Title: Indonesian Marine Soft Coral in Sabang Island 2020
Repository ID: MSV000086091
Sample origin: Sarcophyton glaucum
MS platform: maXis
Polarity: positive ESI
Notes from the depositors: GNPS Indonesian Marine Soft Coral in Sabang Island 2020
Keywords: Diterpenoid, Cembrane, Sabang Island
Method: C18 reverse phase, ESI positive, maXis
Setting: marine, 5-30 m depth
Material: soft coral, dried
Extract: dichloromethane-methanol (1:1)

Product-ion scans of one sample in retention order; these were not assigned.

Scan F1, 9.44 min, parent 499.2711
m/z | rel. int.
----- | -----
123.014 | 3
137.030 | 3
179.086 | 2
181.061 | 4
193.063 | 3
195.079 | 3
217.174 | 2
235.114 | 2
255.109 | 3
263.250 | 3
485.337 | 3
497.256 | 3
497.394 | 89
499.270 | 100

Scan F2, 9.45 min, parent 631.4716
m/z | rel. int.
----- | -----
259.151 | 3
311.187 | 5
325.204 | 6
326.210 | 3
327.219 | 8
328.222 | 4
341.198 | 8
343.214 | 25
344.218 | 4
345.228 | 6
575.426 | 3
628.458 | 8
629.455 | 28
631.469 | 100

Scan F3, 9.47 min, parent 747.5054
m/z | rel. int.
----- | -----
121.071 | 1
184.052 | 29
185.055 | 1
237.207 | 1
311.245 | 1
361.261 | 1
493.273 | 8
494.280 | 2
495.290 | 16
496.293 | 4
603.531 | 1
744.587 | 2
745.590 | 1
747.504 | 100

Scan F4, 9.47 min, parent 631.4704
m/z | rel. int.
----- | -----
121.073 | 3
311.185 | 4
325.202 | 9
327.218 | 11
328.226 | 3
341.199 | 16
342.203 | 5
343.214 | 25
344.219 | 12
345.231 | 12
375.241 | 3
628.465 | 13
629.454 | 35
631.471 | 100

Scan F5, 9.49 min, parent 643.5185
m/z | rel. int.
----- | -----
262.239 | 73
263.242 | 15
264.251 | 5
280.250 | 28
334.300 | 5
341.199 | 18
343.214 | 7
500.480 | 98
501.483 | 40
502.488 | 12
518.491 | 100
519.493 | 36
520.501 | 11
625.509 | 6

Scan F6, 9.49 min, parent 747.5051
m/z | rel. int.
----- | -----
184.052 | 41
185.056 | 2
311.251 | 2
361.262 | 1
445.251 | 1
493.273 | 9
494.276 | 2
495.290 | 17
496.296 | 4
603.536 | 1
744.589 | 3
745.474 | 1
745.573 | 2
747.504 | 100

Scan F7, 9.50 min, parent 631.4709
m/z | rel. int.
----- | -----
311.188 | 3
325.205 | 8
326.210 | 5
327.220 | 17
328.222 | 5
341.199 | 8
343.214 | 21
344.218 | 4
345.231 | 12
346.233 | 4
375.242 | 4
628.461 | 9
629.460 | 34
631.471 | 100

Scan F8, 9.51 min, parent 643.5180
m/z | rel. int.
----- | -----
256.249 | 6
262.238 | 68
263.240 | 13
280.250 | 25
341.200 | 21
343.214 | 9
416.254 | 31
417.256 | 7
500.480 | 100
501.484 | 41
502.490 | 9
518.491 | 92
519.494 | 37
520.501 | 10

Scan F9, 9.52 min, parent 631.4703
m/z | rel. int.
----- | -----
311.184 | 4
325.203 | 10
326.206 | 4
327.218 | 16
328.222 | 5
341.201 | 16
342.201 | 6
343.215 | 13
344.218 | 5
345.192 | 5
345.232 | 10
628.469 | 10
629.460 | 34
631.469 | 100

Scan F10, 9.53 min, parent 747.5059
m/z | rel. int.
----- | -----
184.052 | 44
185.057 | 3
313.260 | 2
343.217 | 1
353.299 | 1
491.260 | 5
492.260 | 3
497.305 | 14
498.308 | 5
603.536 | 1
687.492 | 1
744.590 | 2
745.591 | 3
747.505 | 100

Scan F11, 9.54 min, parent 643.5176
m/z | rel. int.
----- | -----
262.239 | 69
263.240 | 17
264.253 | 5
280.250 | 27
341.199 | 21
343.213 | 7
416.252 | 13
500.479 | 97
501.483 | 36
502.488 | 9
518.490 | 100
519.493 | 37
520.503 | 11
641.473 | 8

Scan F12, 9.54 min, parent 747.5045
m/z | rel. int.
----- | -----
184.052 | 16
185.056 | 1
239.220 | 1
307.213 | 1
313.263 | 2
475.325 | 1
491.258 | 7
492.262 | 1
493.267 | 1
497.305 | 15
498.308 | 4
744.600 | 1
745.563 | 1
747.504 | 100

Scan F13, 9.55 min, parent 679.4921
m/z | rel. int.
----- | -----
133.074 | 2
327.220 | 3
333.193 | 5
343.215 | 4
375.242 | 100
376.246 | 27
377.249 | 4
676.500 | 3
677.481 | 3
677.524 | 2
679.492 | 46

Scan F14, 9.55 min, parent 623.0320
m/z | rel. int.
----- | -----
289.931 | 5
331.945 | 7
351.954 | 8
393.963 | 17
413.968 | 12
415.964 | 13
455.983 | 10
475.990 | 18
477.985 | 35
540.003 | 89
541.007 | 10
558.014 | 24
621.452 | 6
623.033 | 100

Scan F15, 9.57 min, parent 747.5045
m/z | rel. int.
----- | -----
184.052 | 9
185.055 | 1
239.220 | 1
243.068 | 1
313.263 | 2
314.269 | 1
475.320 | 1
491.258 | 8
492.261 | 2
497.305 | 18
498.307 | 5
499.311 | 1
744.584 | 1
747.504 | 100

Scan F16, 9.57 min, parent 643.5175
m/z | rel. int.
----- | -----
262.239 | 65
263.241 | 17
280.250 | 25
341.199 | 15
352.252 | 11
416.252 | 28
417.256 | 7
500.480 | 91
501.483 | 38
502.488 | 10
518.490 | 100
519.493 | 34
520.501 | 13
641.419 | 12

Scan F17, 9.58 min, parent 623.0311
m/z | rel. int.
----- | -----
317.198 | 7
331.945 | 12
351.952 | 8
393.964 | 15
413.970 | 10
415.965 | 8
455.984 | 13
475.990 | 18
477.985 | 30
540.004 | 77
541.005 | 9
558.014 | 26
621.447 | 11
623.031 | 100

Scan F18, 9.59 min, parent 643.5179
m/z | rel. int.
----- | -----
95.053 | 8
262.238 | 77
263.242 | 15
280.250 | 29
341.198 | 10
355.178 | 23
416.254 | 14
500.480 | 99
501.484 | 41
502.493 | 16
518.490 | 100
519.494 | 40
520.501 | 15
641.418 | 30

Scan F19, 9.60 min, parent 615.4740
m/z | rel. int.
----- | -----
84.994 | 4
177.141 | 2
231.122 | 1
249.134 | 2
297.194 | 6
327.217 | 2
343.215 | 63
344.218 | 16
345.221 | 1
612.520 | 22
613.461 | 11
613.523 | 10
615.475 | 100

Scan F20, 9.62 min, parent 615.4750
m/z | rel. int.
----- | -----
84.994 | 6
177.143 | 1
297.194 | 6
325.203 | 1
327.219 | 4
328.220 | 1
343.215 | 54
344.218 | 11
345.219 | 1
359.217 | 1
612.521 | 20
613.461 | 14
613.521 | 13
615.474 | 100

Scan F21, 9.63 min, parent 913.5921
m/z | rel. int.
----- | -----
104.077 | 3
305.969 | 3
579.265 | 2
639.281 | 4
657.346 | 2
659.363 | 4
683.522 | 8
684.526 | 7
685.538 | 3
885.560 | 2
910.543 | 2
910.717 | 17
911.721 | 13
913.592 | 100

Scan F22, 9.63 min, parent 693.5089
m/z | rel. int.
----- | -----
108.017 | 2
327.219 | 72
328.222 | 17
371.248 | 100
372.251 | 27
373.252 | 4
387.245 | 6
389.259 | 62
390.262 | 16
391.238 | 2
690.498 | 6
690.567 | 3
691.482 | 5
693.509 | 9

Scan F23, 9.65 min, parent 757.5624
m/z | rel. int.
----- | -----
147.986 | 1
184.052 | 17
185.055 | 1
339.277 | 1
349.188 | 4
451.298 | 1
469.308 | 5
470.315 | 2
471.324 | 37
472.329 | 12
473.328 | 2
613.550 | 1
755.576 | 1
757.562 | 100

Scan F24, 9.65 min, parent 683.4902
m/z | rel. int.
----- | -----
151.050 | 8
163.052 | 13
165.068 | 22
177.069 | 10
191.085 | 7
203.087 | 15
273.171 | 12
283.155 | 9
301.168 | 31
302.170 | 7
333.196 | 100
334.200 | 24
375.245 | 6
680.495 | 15

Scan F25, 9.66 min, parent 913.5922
m/z | rel. int.
----- | -----
104.076 | 11
305.969 | 7
579.269 | 6
607.249 | 6
639.289 | 14
659.363 | 7
683.522 | 37
684.528 | 45
685.528 | 13
885.556 | 9
910.548 | 11
910.719 | 67
911.723 | 51
913.593 | 100

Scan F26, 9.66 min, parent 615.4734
m/z | rel. int.
----- | -----
84.995 | 11
195.155 | 9
297.193 | 22
298.198 | 5
325.205 | 6
327.219 | 7
343.214 | 30
344.221 | 7
359.216 | 7
612.455 | 7
612.518 | 78
613.460 | 50
613.521 | 39
615.474 | 100

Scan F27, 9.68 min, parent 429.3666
m/z | rel. int.
----- | -----
135.053 | 5
137.070 | 5
149.072 | 10
163.088 | 19
165.068 | 100
166.071 | 15
175.089 | 6
177.068 | 20
187.091 | 7
191.086 | 20
205.102 | 15
219.121 | 13
233.137 | 8
429.365 | 16

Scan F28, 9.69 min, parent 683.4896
m/z | rel. int.
----- | -----
163.052 | 17
165.067 | 23
177.069 | 12
191.085 | 11
203.086 | 14
273.172 | 13
283.157 | 15
301.167 | 37
333.196 | 100
334.199 | 30
375.242 | 22
376.244 | 26
680.496 | 70
681.502 | 21

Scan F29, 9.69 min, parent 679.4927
m/z | rel. int.
----- | -----
151.051 | 5
163.052 | 6
165.068 | 9
177.067 | 5
203.088 | 6
273.170 | 4
283.157 | 4
301.168 | 13
333.197 | 33
375.242 | 79
376.247 | 18
377.249 | 4
677.481 | 5
679.492 | 100

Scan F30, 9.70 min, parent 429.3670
m/z | rel. int.
----- | -----
135.053 | 6
137.069 | 7
149.072 | 11
163.088 | 20
165.068 | 100
166.072 | 11
175.089 | 5
177.069 | 18
191.086 | 21
201.109 | 6
205.102 | 17
219.120 | 9
233.138 | 5
429.365 | 12

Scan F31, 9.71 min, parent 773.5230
m/z | rel. int.
----- | -----
184.052 | 53
185.055 | 4
223.043 | 3
299.048 | 4
313.262 | 3
355.061 | 10
356.061 | 3
359.020 | 4
371.093 | 3
497.304 | 16
498.309 | 4
517.271 | 7
771.572 | 3
773.521 | 100

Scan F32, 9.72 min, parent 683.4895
m/z | rel. int.
----- | -----
151.050 | 11
163.053 | 16
165.067 | 22
177.069 | 8
203.086 | 15
273.169 | 10
283.155 | 10
301.167 | 23
302.169 | 6
333.195 | 100
334.199 | 26
375.243 | 5
680.496 | 11
681.493 | 7

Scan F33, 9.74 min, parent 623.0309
m/z | rel. int.
----- | -----
289.930 | 5
331.943 | 10
351.951 | 6
393.961 | 18
413.970 | 12
415.969 | 12
455.983 | 13
475.990 | 21
477.985 | 30
540.003 | 87
541.007 | 12
558.016 | 31
621.446 | 8
623.032 | 100

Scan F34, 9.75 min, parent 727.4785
m/z | rel. int.
----- | -----
349.191 | 15
351.182 | 12
383.362 | 10
411.203 | 7
428.366 | 9
469.273 | 7
470.276 | 7
471.230 | 7
685.443 | 12
723.507 | 9
724.508 | 85
725.410 | 7
725.512 | 31
727.479 | 100

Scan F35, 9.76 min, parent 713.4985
m/z | rel. int.
----- | -----
184.052 | 4
327.217 | 2
329.200 | 1
349.190 | 4
369.196 | 15
370.199 | 5
387.208 | 2
429.220 | 9
430.226 | 3
653.472 | 7
654.475 | 2
710.514 | 1
711.534 | 3
713.499 | 100

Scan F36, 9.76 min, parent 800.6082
m/z | rel. int.
----- | -----
86.062 | 2
104.076 | 18
124.972 | 2
132.074 | 5
184.052 | 77
185.056 | 9
797.639 | 7
798.648 | 3
800.606 | 100

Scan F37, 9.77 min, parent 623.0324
m/z | rel. int.
----- | -----
289.930 | 6
331.942 | 10
373.954 | 5
393.963 | 15
413.970 | 13
415.967 | 10
455.981 | 16
475.991 | 15
477.984 | 33
540.005 | 80
541.004 | 8
558.015 | 22
621.451 | 10
623.032 | 100

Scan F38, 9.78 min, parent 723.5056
m/z | rel. int.
----- | -----
104.074 | 7
184.052 | 7
399.280 | 13
417.293 | 7
465.256 | 5
469.272 | 9
470.278 | 4
495.286 | 5
497.309 | 7
571.473 | 8
720.544 | 36
721.507 | 17
721.545 | 18
723.505 | 100

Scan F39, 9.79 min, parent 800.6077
m/z | rel. int.
----- | -----
104.076 | 18
132.075 | 11
184.052 | 79
185.055 | 10
186.057 | 2
797.630 | 8
798.634 | 4
800.608 | 100

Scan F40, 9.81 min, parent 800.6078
m/z | rel. int.
----- | -----
104.076 | 17
124.971 | 2
132.075 | 8
178.084 | 2
184.052 | 69
185.055 | 8
186.057 | 2
499.348 | 1
524.199 | 3
544.361 | 2
797.558 | 1
797.630 | 7
798.639 | 3
800.607 | 100

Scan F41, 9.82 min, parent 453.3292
m/z | rel. int.
----- | -----
187.016 | 100
188.019 | 11
205.027 | 6
453.329 | 14

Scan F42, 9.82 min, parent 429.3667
m/z | rel. int.
----- | -----
149.071 | 9
151.049 | 5
163.088 | 19
165.068 | 100
166.071 | 8
167.047 | 8
175.090 | 6
177.068 | 13
179.085 | 5
191.086 | 13
201.106 | 4
205.102 | 15
219.120 | 9
429.368 | 16

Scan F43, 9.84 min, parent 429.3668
m/z | rel. int.
----- | -----
149.071 | 10
151.051 | 5
163.088 | 16
165.068 | 100
166.071 | 12
167.047 | 7
175.089 | 6
177.069 | 18
191.086 | 16
201.108 | 5
205.104 | 16
219.119 | 8
233.137 | 5
429.366 | 10

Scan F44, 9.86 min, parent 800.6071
m/z | rel. int.
----- | -----
86.061 | 2
104.076 | 17
132.075 | 6
184.052 | 91
185.055 | 12
524.200 | 6
797.630 | 6
798.653 | 4
800.607 | 100

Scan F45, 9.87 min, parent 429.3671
m/z | rel. int.
----- | -----
135.055 | 4
137.070 | 5
149.071 | 11
163.088 | 16
165.068 | 100
166.071 | 12
175.089 | 5
177.069 | 17
187.089 | 4
191.086 | 14
205.103 | 17
219.120 | 8
233.135 | 5
429.366 | 13

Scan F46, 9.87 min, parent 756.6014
m/z | rel. int.
----- | -----
259.227 | 20
276.255 | 100
277.258 | 27
294.266 | 12
300.278 | 16
366.328 | 6
396.340 | 18
558.523 | 31
559.526 | 14
560.537 | 9
576.534 | 22
577.536 | 6
738.589 | 10
739.594 | 6

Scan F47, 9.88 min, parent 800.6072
m/z | rel. int.
----- | -----
104.076 | 17
132.075 | 6
184.052 | 86
185.055 | 11
186.057 | 3
276.256 | 2
474.162 | 6
524.200 | 13
525.206 | 4
576.536 | 2
797.629 | 8
798.642 | 5
800.607 | 100

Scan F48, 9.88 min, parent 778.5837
m/z | rel. int.
----- | -----
97.069 | 1
133.076 | 1
184.051 | 6
348.286 | 1
471.324 | 1
496.322 | 1
639.555 | 1
723.543 | 1
775.572 | 3
776.572 | 2
778.583 | 100

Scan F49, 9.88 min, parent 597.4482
m/z | rel. int.
----- | -----
123.014 | 1
237.056 | 2
291.144 | 1
313.262 | 1
339.183 | 2
341.200 | 21
342.202 | 6
343.217 | 5
344.217 | 1
346.238 | 1
594.453 | 1
595.308 | 1
595.430 | 6
597.448 | 100

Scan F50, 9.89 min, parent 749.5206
m/z | rel. int.
----- | -----
184.051 | 4
239.222 | 1
309.230 | 1
313.263 | 3
314.269 | 1
475.323 | 1
493.276 | 8
494.275 | 2
497.305 | 16
498.310 | 4
499.313 | 1
746.594 | 1
747.584 | 1
749.521 | 100

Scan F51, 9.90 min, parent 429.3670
m/z | rel. int.
----- | -----
135.052 | 4
139.049 | 4
149.070 | 10
163.089 | 13
165.068 | 100
166.072 | 12
177.069 | 16
177.105 | 6
187.092 | 4
191.086 | 16
205.103 | 12
219.119 | 9
427.296 | 4
429.366 | 18

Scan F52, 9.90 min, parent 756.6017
m/z | rel. int.
----- | -----
184.052 | 23
259.227 | 11
276.255 | 100
277.258 | 22
294.268 | 13
300.277 | 12
396.341 | 14
471.325 | 11
535.427 | 7
558.520 | 28
559.527 | 15
560.537 | 9
576.537 | 16
738.597 | 11

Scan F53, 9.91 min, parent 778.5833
m/z | rel. int.
----- | -----
86.062 | 2
184.052 | 31
185.057 | 3
237.093 | 2
327.220 | 2
344.219 | 2
355.060 | 4
384.372 | 2
471.336 | 4
639.536 | 3
775.572 | 21
776.572 | 17
776.658 | 3
778.583 | 100

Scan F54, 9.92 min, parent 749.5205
m/z | rel. int.
----- | -----
184.051 | 6
185.055 | 1
239.222 | 1
313.262 | 2
475.326 | 1
493.274 | 6
494.278 | 2
495.285 | 1
497.306 | 17
498.308 | 4
499.312 | 1
746.584 | 1
747.575 | 1
749.520 | 100

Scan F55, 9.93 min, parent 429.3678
m/z | rel. int.
----- | -----
149.071 | 10
161.072 | 4
163.089 | 18
165.068 | 100
166.071 | 11
173.072 | 5
177.068 | 15
191.086 | 9
205.104 | 13
219.118 | 8
233.137 | 7
247.154 | 5
427.303 | 8
429.367 | 13

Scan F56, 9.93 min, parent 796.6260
m/z | rel. int.
----- | -----
104.076 | 5
124.971 | 2
184.052 | 100
185.055 | 6
796.626 | 8

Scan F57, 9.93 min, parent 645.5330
m/z | rel. int.
----- | -----
262.237 | 52
264.254 | 68
280.250 | 39
327.219 | 49
343.215 | 18
500.479 | 52
501.480 | 23
502.495 | 88
503.500 | 32
518.489 | 68
519.492 | 22
520.506 | 100
521.510 | 36
643.493 | 36

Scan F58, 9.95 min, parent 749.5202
m/z | rel. int.
----- | -----
184.052 | 2
239.220 | 1
243.067 | 1
309.230 | 1
313.261 | 2
314.266 | 1
475.322 | 1
493.273 | 8
494.278 | 2
497.306 | 16
498.309 | 5
499.314 | 1
587.466 | 1
749.520 | 100

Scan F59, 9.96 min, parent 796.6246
m/z | rel. int.
----- | -----
104.075 | 6
124.972 | 2
132.075 | 3
184.052 | 100
185.055 | 6
796.622 | 9

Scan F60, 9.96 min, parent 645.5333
m/z | rel. int.
----- | -----
262.237 | 45
264.254 | 73
280.251 | 39
327.219 | 33
343.214 | 49
500.480 | 74
501.481 | 22
502.495 | 100
503.499 | 40
518.488 | 62
519.492 | 22
520.507 | 81
521.508 | 47
643.492 | 37

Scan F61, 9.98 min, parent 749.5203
m/z | rel. int.
----- | -----
184.053 | 3
185.019 | 1
239.219 | 1
309.232 | 1
313.264 | 3
475.321 | 1
493.275 | 8
494.280 | 2
497.304 | 16
498.309 | 5
499.312 | 1
746.598 | 1
747.555 | 1
749.520 | 100

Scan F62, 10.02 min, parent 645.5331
m/z | rel. int.
----- | -----
262.238 | 29
264.254 | 78
280.250 | 43
327.219 | 46
343.214 | 25
500.477 | 51
501.482 | 24
502.496 | 100
503.497 | 33
518.489 | 62
520.505 | 85
521.508 | 35
535.323 | 24
643.488 | 55

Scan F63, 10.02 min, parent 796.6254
m/z | rel. int.
----- | -----
104.076 | 4
124.972 | 2
132.076 | 3
184.052 | 100
185.055 | 6
796.624 | 8

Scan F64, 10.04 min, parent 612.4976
m/z | rel. int.
----- | -----
180.043 | 1
282.264 | 1
297.194 | 1
325.200 | 1
327.220 | 1
343.209 | 1
359.215 | 1
555.448 | 1
609.344 | 1
609.426 | 1
609.477 | 1
609.670 | 1
610.477 | 1
612.497 | 100

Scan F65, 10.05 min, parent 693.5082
m/z | rel. int.
----- | -----
107.055 | 2
327.218 | 5
371.246 | 35
372.251 | 6
387.241 | 3
389.257 | 11
390.257 | 3
612.496 | 6
613.497 | 3
675.501 | 16
676.503 | 8
690.492 | 4
691.511 | 24
693.508 | 100

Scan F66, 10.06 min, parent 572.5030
m/z | rel. int.
----- | -----
81.035 | 24
95.053 | 38
109.071 | 25
131.059 | 19
133.073 | 29
145.076 | 21
173.113 | 18
257.210 | 56
274.239 | 55
275.227 | 24
280.249 | 100
281.257 | 26
554.493 | 39
555.498 | 25

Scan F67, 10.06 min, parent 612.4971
m/z | rel. int.
----- | -----
84.995 | 1
133.074 | 1
137.030 | 1
282.265 | 1
297.195 | 2
325.204 | 1
327.218 | 2
343.216 | 2
597.464 | 1
609.351 | 1
609.458 | 1
609.682 | 2
610.508 | 2
612.495 | 100

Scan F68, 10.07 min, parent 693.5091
m/z | rel. int.
----- | -----
135.089 | 9
293.125 | 7
327.219 | 13
371.247 | 46
372.247 | 13
387.241 | 12
389.258 | 24
391.274 | 8
612.492 | 14
675.495 | 19
676.498 | 6
690.502 | 13
691.509 | 100
693.508 | 93

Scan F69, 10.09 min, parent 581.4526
m/z | rel. int.
----- | -----
107.055 | 5
133.073 | 4
145.075 | 6
159.092 | 4
187.126 | 3
267.196 | 5
325.203 | 78
326.207 | 17
327.219 | 59
328.223 | 14
578.445 | 7
578.585 | 4
579.439 | 12
581.452 | 100

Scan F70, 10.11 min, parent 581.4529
m/z | rel. int.
----- | -----
107.055 | 9
133.074 | 4
145.076 | 4
147.092 | 6
159.092 | 3
173.110 | 4
267.196 | 4
325.204 | 84
326.206 | 24
327.218 | 31
328.223 | 6
578.447 | 10
579.442 | 13
581.453 | 100

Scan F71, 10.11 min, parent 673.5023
m/z | rel. int.
----- | -----
303.220 | 7
317.237 | 12
352.252 | 4
355.214 | 5
357.231 | 87
358.234 | 16
416.253 | 13
608.508 | 4
611.465 | 5
613.481 | 100
614.484 | 45
615.483 | 8
671.488 | 13
673.503 | 51

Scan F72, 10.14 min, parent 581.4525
m/z | rel. int.
----- | -----
107.058 | 7
123.012 | 7
147.091 | 11
295.177 | 7
296.180 | 8
325.204 | 70
326.208 | 16
327.218 | 42
578.445 | 89
578.582 | 15
578.657 | 6
579.440 | 43
579.514 | 8
581.452 | 100

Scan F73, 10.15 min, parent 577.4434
m/z | rel. int.
----- | -----
123.012 | 2
145.077 | 3
157.076 | 2
175.132 | 2
295.175 | 9
296.178 | 2
323.187 | 2
325.204 | 9
327.217 | 4
535.402 | 3
574.453 | 3
575.386 | 9
575.424 | 10
577.443 | 100

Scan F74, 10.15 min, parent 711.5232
m/z | rel. int.
----- | -----
151.050 | 7
163.051 | 11
165.068 | 29
177.069 | 9
191.084 | 7
203.086 | 11
273.171 | 9
283.156 | 12
301.167 | 26
302.171 | 6
333.196 | 100
334.200 | 21
708.524 | 6
709.539 | 6

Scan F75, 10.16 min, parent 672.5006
m/z | rel. int.
----- | -----
352.252 | 19
353.255 | 5
416.253 | 100
417.257 | 28
418.253 | 7
672.500 | 3

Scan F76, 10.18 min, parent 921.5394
m/z | rel. int.
----- | -----
583.250 | 6
625.222 | 100
626.223 | 43
627.222 | 37
628.223 | 12
639.280 | 6
642.226 | 11
643.233 | 52
644.236 | 22
645.233 | 17
646.232 | 8
903.522 | 9
904.526 | 7
918.593 | 8

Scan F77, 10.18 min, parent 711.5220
m/z | rel. int.
----- | -----
151.050 | 8
163.052 | 12
165.067 | 26
177.068 | 9
203.087 | 9
273.170 | 9
283.154 | 11
301.167 | 32
302.169 | 7
333.195 | 100
334.199 | 23
379.314 | 5
576.495 | 12
674.552 | 6

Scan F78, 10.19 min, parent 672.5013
m/z | rel. int.
----- | -----
218.134 | 2
352.252 | 20
353.256 | 6
416.253 | 100
417.257 | 27
418.254 | 7
672.500 | 3

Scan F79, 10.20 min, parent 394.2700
m/z | rel. int.
----- | -----
95.053 | 27
107.055 | 59
108.017 | 84
133.073 | 32
147.091 | 33
163.125 | 52
175.124 | 32
189.143 | 60
231.158 | 37
245.210 | 28
248.185 | 100
274.202 | 36
287.223 | 38
330.267 | 98

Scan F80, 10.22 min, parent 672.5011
m/z | rel. int.
----- | -----
218.133 | 2
352.252 | 28
353.256 | 8
416.253 | 100
417.257 | 27
418.255 | 7
672.500 | 14

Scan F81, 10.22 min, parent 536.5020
m/z | rel. int.
----- | -----
94.032 | 2
250.237 | 8
256.248 | 4
262.238 | 100
263.242 | 21
280.250 | 18
281.254 | 4
518.492 | 3

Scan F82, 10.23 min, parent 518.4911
m/z | rel. int.
----- | -----
94.032 | 2
250.238 | 9
256.248 | 3
262.239 | 100
263.241 | 23
280.250 | 20
281.254 | 6
518.490 | 2

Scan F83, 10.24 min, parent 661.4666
m/z | rel. int.
----- | -----
179.047 | 4
207.046 | 6
225.058 | 24
226.060 | 6
243.070 | 5
377.186 | 4
489.318 | 10
546.373 | 8
549.335 | 9
601.446 | 17
602.441 | 6
658.503 | 37
659.509 | 32
661.467 | 100

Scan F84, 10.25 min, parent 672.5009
m/z | rel. int.
----- | -----
352.252 | 30
353.256 | 8
416.253 | 100
417.257 | 28
418.255 | 7
672.500 | 18

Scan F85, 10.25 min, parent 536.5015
m/z | rel. int.
----- | -----
94.032 | 3
250.238 | 9
256.249 | 4
262.238 | 100
263.241 | 24
264.245 | 2
280.250 | 19
281.254 | 4
518.489 | 2

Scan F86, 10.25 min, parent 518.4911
m/z | rel. int.
----- | -----
93.036 | 2
94.032 | 5
133.074 | 3
193.174 | 2
250.237 | 6
251.240 | 2
256.248 | 7
262.238 | 100
263.240 | 19
280.250 | 24
281.255 | 3
515.355 | 3

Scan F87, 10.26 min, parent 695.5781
m/z | rel. int.
----- | -----
108.017 | 52
135.090 | 22
205.139 | 17
245.209 | 14
248.186 | 76
249.187 | 14
274.204 | 23
287.225 | 15
312.187 | 29
330.268 | 100
331.273 | 25
394.274 | 14
558.484 | 52
693.510 | 19

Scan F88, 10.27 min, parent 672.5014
m/z | rel. int.
----- | -----
150.064 | 2
352.253 | 31
353.257 | 8
416.253 | 100
417.257 | 26
418.254 | 6
672.500 | 18

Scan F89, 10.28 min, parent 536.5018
m/z | rel. int.
----- | -----
94.032 | 2
95.053 | 2
123.087 | 2
137.105 | 2
145.074 | 2
250.237 | 6
256.250 | 3
262.238 | 100
263.242 | 30
280.249 | 15
281.253 | 5
282.266 | 5
518.493 | 3

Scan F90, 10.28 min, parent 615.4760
m/z | rel. int.
----- | -----
227.158 | 2
235.115 | 2
269.168 | 3
327.217 | 5
328.232 | 2
357.230 | 3
558.479 | 5
597.460 | 2
598.478 | 3
612.452 | 2
612.515 | 5
613.322 | 2
613.468 | 34
615.476 | 100

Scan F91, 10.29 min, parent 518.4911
m/z | rel. int.
----- | -----
81.033 | 9
95.053 | 11
121.072 | 8
223.080 | 11
233.133 | 8
250.238 | 9
256.252 | 9
262.238 | 100
263.240 | 25
277.127 | 13
280.250 | 16
459.299 | 8
515.356 | 10
516.424 | 11
